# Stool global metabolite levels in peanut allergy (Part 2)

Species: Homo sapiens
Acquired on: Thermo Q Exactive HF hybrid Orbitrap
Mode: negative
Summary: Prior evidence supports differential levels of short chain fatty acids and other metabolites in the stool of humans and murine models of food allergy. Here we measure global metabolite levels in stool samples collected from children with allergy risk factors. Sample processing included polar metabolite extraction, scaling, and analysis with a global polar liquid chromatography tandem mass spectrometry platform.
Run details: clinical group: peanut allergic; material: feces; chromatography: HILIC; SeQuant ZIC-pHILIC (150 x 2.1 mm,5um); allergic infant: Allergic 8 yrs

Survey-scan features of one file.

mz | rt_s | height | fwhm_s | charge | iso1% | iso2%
132.030 | 761 | 9.5e4 | 14 | - | - | -
131.071 | 761 | 7.6e4 | 17 | - | - | -
160.024 | 761 | 7.4e4 | 16 | - | - | -
132.066 | 761 | 6.8e4 | 8 | - | - | -
182.009 | 761 | 6.7e4 | 14 | - | - | -
129.055 | 761 | 4.8e4 | 11 | - | - | -
133.013 | 763 | 1.4e5 | 7 | - | - | -
240.051 | 763 | 7.5e4 | 14 | - | - | -
314.088 | 764 | 7.4e4 | 14 | 1 | 15 | -
246.146 | 764 | 5.2e4 | 17 | - | - | -
134.961 | 764 | 4.8e4 | 7 | - | - | -
102.985 | 765 | 6.2e4 | 11 | - | - | -
128.035 | 765 | 5.7e4 | 16 | - | - | -
288.072 | 765 | 4.7e4 | 13 | - | - | -
276.073 | 766 | 6.0e4 | 19 | - | - | -
259.046 | 766 | 4.3e4 | 26 | - | - | -
233.078 | 768 | 2.0e5 | 34 | 1 | 12 | -
260.089 | 768 | 6.1e4 | 28 | - | - | -
172.025 | 769 | 7.3e4 | 15 | - | - | -
118.022 | 769 | 6.1e4 | 5 | - | - | -
129.055 | 769 | 4.8e4 | 8 | - | - | -
191.019 | 771 | 5.2e4 | 14 | - | - | -
178.072 | 773 | 9.4e4 | 14 | - | - | -
103.021 | 773 | 6.6e4 | 8 | - | - | -
261.061 | 773 | 6.0e4 | 24 | - | - | -
179.002 | 773 | 4.4e4 | 13 | - | - | -
247.031 | 774 | 1.4e5 | 12 | - | - | -
110.984 | 774 | 5.5e4 | 8 | - | - | -
239.016 | 774 | 4.9e4 | 15 | - | - | -
91.039 | 775 | 6.5e4 | 26 | - | - | -
129.055 | 775 | 4.8e4 | 10 | - | - | -
258.062 | 777 | 7.1e4 | 18 | - | - | -
255.135 | 777 | 5.6e4 | 15 | - | - | -
122.967 | 778 | 5.2e4 | 20 | - | - | -
131.071 | 782 | 5.3e4 | 10 | - | - | -
95.979 | 783 | 6.9e4 | 31 | - | - | -
125.035 | 783 | 5.8e4 | 32 | - | - | -
132.985 | 784 | 2.0e5 | 8 | - | - | -
187.024 | 784 | 8.4e4 | 14 | - | - | -
200.986 | 786 | 2.8e5 | 15 | 1 | 7 | -
175.024 | 786 | 2.0e5 | 18 | - | - | -
247.046 | 786 | 1.5e5 | 16 | - | - | -
257.151 | 786 | 1.0e5 | 14 | 1 | 15 | -
307.151 | 786 | 6.6e4 | 15 | - | - | -
89.008 | 786 | 5.2e4 | 7 | - | - | -
262.057 | 787 | 9.1e4 | 19 | - | - | -
131.071 | 787 | 6.8e4 | 10 | - | - | -
129.055 | 787 | 5.5e4 | 28 | - | - | -
202.119 | 788 | 1.1e5 | 13 | 1 | 6 | -
89.038 | 788 | 5.6e4 | 18 | - | - | -
132.650 | 790 | 6.5e4 | 8 | - | - | -
133.378 | 790 | 6.3e4 | 8 | - | - | -
71.013 | 790 | 5.8e4 | 15 | - | - | -
122.967 | 790 | 5.8e4 | 14 | - | - | -
91.039 | 790 | 5.2e4 | 10 | - | - | -
154.995 | 791 | 6.0e4 | 12 | - | - | -
89.008 | 792 | 5.3e4 | 14 | - | - | -
457.120 | 792 | 4.8e4 | 39 | 1 | 31 | -
171.138 | 792 | 4.7e4 | 41 | - | - | -
639.109 | 792 | 4.4e4 | 12 | - | - | -
95.979 | 793 | 7.1e4 | 20 | - | - | -
101.023 | 793 | 6.8e4 | 38 | - | - | -
164.071 | 793 | 5.8e4 | 42 | - | - | -
131.034 | 795 | 4.9e4 | 20 | - | - | -
230.126 | 795 | 4.8e4 | 18 | - | - | -
143.107 | 796 | 1.6e5 | 196 | - | - | -
92.021 | 796 | 4.9e4 | 34 | - | - | -
91.039 | 797 | 6.3e4 | 10 | - | - | -
134.960 | 797 | 6.2e4 | 51 | - | - | -
165.019 | 798 | 8.5e4 | 16 | - | - | -
125.035 | 798 | 5.5e4 | 18 | - | - | -
355.088 | 801 | 6.0e4 | 17 | - | - | -
224.056 | 802 | 8.6e4 | 12 | - | - | -
166.957 | 802 | 8.6e4 | 69 | - | - | -
122.967 | 802 | 6.4e4 | 14 | - | - | -
239.056 | 803 | 5.0e4 | 12 | - | - | -
128.034 | 803 | 4.9e4 | 10 | - | - | -
287.052 | 806 | 8.2e4 | 18 | - | - | -
147.029 | 806 | 7.5e4 | 27 | - | - | -
125.035 | 806 | 4.8e4 | 13 | - | - | -
182.012 | 807 | 7.9e4 | 14 | - | - | -
239.013 | 807 | 7.6e4 | 15 | - | - | -
129.055 | 807 | 5.6e4 | 21 | 1 | 16 | -
179.056 | 808 | 2.1e5 | 13 | 1 | 3 | -
161.045 | 808 | 4.8e4 | 38 | - | - | -
217.119 | 809 | 3.0e5 | 13 | 1 | 6 | 3
245.125 | 809 | 2.4e5 | 13 | - | - | -
217.035 | 809 | 1.1e5 | 14 | 1 | 9 | -
166.054 | 809 | 9.0e4 | 160 | - | - | -
91.037 | 809 | 4.5e4 | 17 | - | - | -
152.951 | 811 | 2.6e5 | 6 | - | - | -
153.019 | 811 | 2.2e5 | 6 | - | - | -
274.141 | 812 | 8.5e4 | 19 | 1 | 16 | -
128.035 | 812 | 4.4e4 | 16 | - | - | -
80.964 | 813 | 1.1e5 | 8 | - | - | -
153.985 | 815 | 1.3e5 | 13 | - | - | -
300.072 | 815 | 1.2e5 | 18 | 1 | 18 | -
185.009 | 815 | 7.2e4 | 15 | - | - | -
191.019 | 815 | 6.7e4 | 16 | - | - | -
328.962 | 815 | 5.8e4 | 11 | - | - | -
